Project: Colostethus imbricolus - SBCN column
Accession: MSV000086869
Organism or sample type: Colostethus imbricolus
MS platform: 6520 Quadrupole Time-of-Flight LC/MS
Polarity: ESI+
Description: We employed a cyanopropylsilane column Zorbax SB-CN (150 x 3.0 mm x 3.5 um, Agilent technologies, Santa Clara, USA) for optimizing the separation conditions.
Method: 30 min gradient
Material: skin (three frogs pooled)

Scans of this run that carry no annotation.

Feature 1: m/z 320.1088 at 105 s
strong (>30%): 105.070 71.087 45.033 67.058
medium (5-30%): 40.964 161.137 142.047 169.110 213.080 226.256 164.165 60.060 114.048

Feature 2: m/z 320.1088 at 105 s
strong (>30%): 105.071
medium (5-30%): 58.996 191.054 91.054 142.049 194.108 114.056
weak (<5%): 97.045 142.867 208.222 68.971

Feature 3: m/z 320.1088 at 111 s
strong (>30%): 105.072 71.088 149.088
medium (5-30%): 121.066 76.018 148.023 65.093

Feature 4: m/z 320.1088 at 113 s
strong (>30%): 88.020 89.056 145.107 45.035 119.054 285.084 150.127
medium (5-30%): 302.849 285.184 88.106 89.111 198.048
weak (<5%): 145.177

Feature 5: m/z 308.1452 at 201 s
strong (>30%): 291.211 207.158 123.065
medium (5-30%): 193.135 67.055 178.126 179.121 290.226 96.040 226.066 67.084
weak (<5%): 194.164 123.166 115.088

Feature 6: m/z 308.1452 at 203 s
strong (>30%): 291.224 237.139 45.037
medium (5-30%): 235.183 122.996 179.127 123.058 291.323 263.945
weak (<5%): 123.091

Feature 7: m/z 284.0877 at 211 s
strong (>30%): 96.081 114.091 81.043 57.071 60.078 149.094 68.048
medium (5-30%): 119.084 81.102

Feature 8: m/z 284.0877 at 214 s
strong (>30%): 114.091 96.085 113.111
medium (5-30%): 81.070 105.071 55.058 60.088 41.041 79.052 42.037 67.055 135.109 44.053 266.234
weak (<5%): 69.073 84.928 42.065 88.084

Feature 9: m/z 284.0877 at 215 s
strong (>30%): 114.092 69.073 74.062 60.084 96.085 83.089
medium (5-30%): 79.061 55.055 107.082 81.038 81.066

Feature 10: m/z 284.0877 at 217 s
strong (>30%): 114.094 69.070
medium (5-30%): 83.087 77.041 113.099 57.069 55.055 81.072 79.055 96.081 95.088 67.057 93.069 42.032
weak (<5%): 43.058 189.160 245.891 77.098 61.918 95.120

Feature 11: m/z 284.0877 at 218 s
strong (>30%): 114.092 69.071 55.056 83.086 79.055
medium (5-30%): 44.051 51.026 70.063 45.038 58.062 95.085 266.240 96.077 46.040 81.071 97.099 41.039 133.104 68.936 59.048 70.102 142.156 238.242
weak (<5%): 67.053 125.928 267.273 51.064 46.071

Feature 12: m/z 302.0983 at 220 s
strong (>30%): 284.300 95.090 85.103 67.056 81.073
medium (5-30%): 57.071 70.067 79.056 106.088 182.159 107.083 109.106 266.238 88.076 124.091 83.055 202.109 114.125 161.135 84.080 287.238
weak (<5%): 131.078 84.115 96.089 114.090 68.064 124.151 285.138

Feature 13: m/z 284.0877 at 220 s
strong (>30%): 55.055 114.092 69.070
medium (5-30%): 41.040 67.056 97.101 55.021 70.067 83.085 44.052 107.086 81.075 121.098 95.082 93.073 105.071 175.153 91.050 109.104 147.111
weak (<5%): 266.240 133.092 210.149 45.058 151.109 238.251

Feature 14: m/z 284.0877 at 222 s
strong (>30%): 55.056 69.071 67.055
medium (5-30%): 79.056 114.092 81.071 44.051 83.087 196.167 108.092 95.089 57.071 109.103 57.036 97.064 43.020 93.062 77.040 157.083 238.244 125.099 41.045 96.083
weak (<5%): 111.116 121.103 91.052 209.152 178.164

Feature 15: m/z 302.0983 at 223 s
strong (>30%): 88.079 106.087 57.072 284.282 70.069 266.246
medium (5-30%): 240.260 43.056 73.026 182.145 95.082 163.143 226.220 285.314 285.211 175.154 182.209 88.877 56.053
weak (<5%): 282.233 150.867 57.031 258.278 81.070

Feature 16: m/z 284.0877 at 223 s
strong (>30%): 55.054 69.071 83.087 67.055 43.019 81.071 95.087
medium (5-30%): 114.091 79.053 44.051 93.070 91.055 56.052 43.055 266.251 95.055 94.066 135.111 97.066 57.039 109.105 70.068 55.018 41.040 133.061 95.900 147.118 124.107

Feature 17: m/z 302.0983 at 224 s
strong (>30%): 284.287 88.077 43.053
medium (5-30%): 106.088 98.093 57.068 44.052 71.080 95.085 266.252 70.064 83.050 258.296 283.239 79.052 81.067 110.093
weak (<5%): 115.098 229.147 300.001

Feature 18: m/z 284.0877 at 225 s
strong (>30%): 55.055 83.088 67.058 95.085 114.089 79.056 81.072 56.052 69.068
medium (5-30%): 96.078 266.241 107.088 139.109 59.050 91.059 121.106 119.087 83.054 43.021 105.074 141.094 224.228 152.143 58.069 73.028 116.062 123.113 133.101

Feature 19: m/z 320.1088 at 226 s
strong (>30%): 264.228 214.220 256.270 257.278 109.101 258.975 300.133
medium (5-30%): 258.271 264.113 264.279

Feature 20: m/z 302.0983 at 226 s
strong (>30%): 284.270 102.092 88.078 70.066 106.089 266.246
medium (5-30%): 43.058 123.117 42.036 137.096 81.068 57.070 145.126 284.181 135.119 258.269 285.078 83.089 248.233
weak (<5%): 57.084 242.163 82.900 98.096

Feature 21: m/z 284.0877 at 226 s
strong (>30%): 69.072 67.056 95.086 81.071 114.091 55.055 83.088 93.073 79.055
medium (5-30%): 56.048 182.158 96.080 43.018 71.051 44.051 43.055 85.070 83.049 109.099 227.176 137.127 97.068 107.085 111.073 112.078 282.232 266.251 149.131

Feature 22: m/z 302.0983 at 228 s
strong (>30%): 284.270 88.076 43.056
medium (5-30%): 70.066 164.162 106.092 83.081 200.153 224.233 123.127 119.087 98.092 266.236 98.957
weak (<5%): 147.981 93.061 105.111

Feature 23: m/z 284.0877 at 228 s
strong (>30%): 67.056 81.069 69.071 266.247 55.056
medium (5-30%): 114.097 119.085 97.105 95.089 93.070 107.085 70.065 45.034 133.063 79.055 41.037 115.096 80.949 77.036 105.071 133.088 83.086 43.019 168.135 71.052 113.098 109.107 145.106

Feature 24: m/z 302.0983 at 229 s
strong (>30%): 67.053 106.088 57.070 88.082 184.162 69.070 284.287 240.269 283.251 44.051 210.225 121.098
medium (5-30%): 80.060 97.083 70.066 107.055 285.215 97.102 70.902

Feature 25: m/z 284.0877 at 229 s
strong (>30%): 95.085 114.093 67.057 55.054 43.020 93.071 112.108 107.086 69.071 43.055 79.055 41.040 121.101 83.087
medium (5-30%): 119.083 56.050 81.071 53.041 44.050 91.058 97.101 109.099 101.054 133.094 73.029 96.081 69.032 105.063

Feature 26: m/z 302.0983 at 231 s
strong (>30%): 88.079 284.296 57.070 256.213 135.115 70.063 286.710
medium (5-30%): 214.180 240.222 284.342 252.176 256.303 299.191 258.281

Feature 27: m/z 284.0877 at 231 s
strong (>30%): 81.072 43.020 67.054 114.090 95.087 79.052 105.070 93.072 71.052
medium (5-30%): 55.057 109.105 248.239 254.245 196.170 96.082 58.067 111.084 57.038 44.048 81.033 111.105 73.067 121.100 83.079 56.049 69.072 97.101 249.220

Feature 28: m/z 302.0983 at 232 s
strong (>30%): 88.073 238.224 284.268 44.049 258.271
medium (5-30%): 113.057 125.092 98.098

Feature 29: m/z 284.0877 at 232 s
strong (>30%): 67.056 55.055 93.070 81.069 121.100 91.053
medium (5-30%): 95.085 226.207 41.040 182.153 79.052 82.062 59.052 43.016 69.068 114.089 44.051 149.149 266.243 83.086 109.101 73.027 56.046 57.057 175.148 43.055
weak (<5%): 85.071 210.216

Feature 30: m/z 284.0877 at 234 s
strong (>30%): 114.097 55.054 79.064 83.087 95.085 93.072 97.098 109.104
medium (5-30%): 91.054 127.070 67.051 73.026 109.069 81.065 254.253 191.184 107.077 73.042 182.832 91.084 247.966 96.080 79.106 70.065 114.927 135.113
weak (<5%): 200.989 184.016
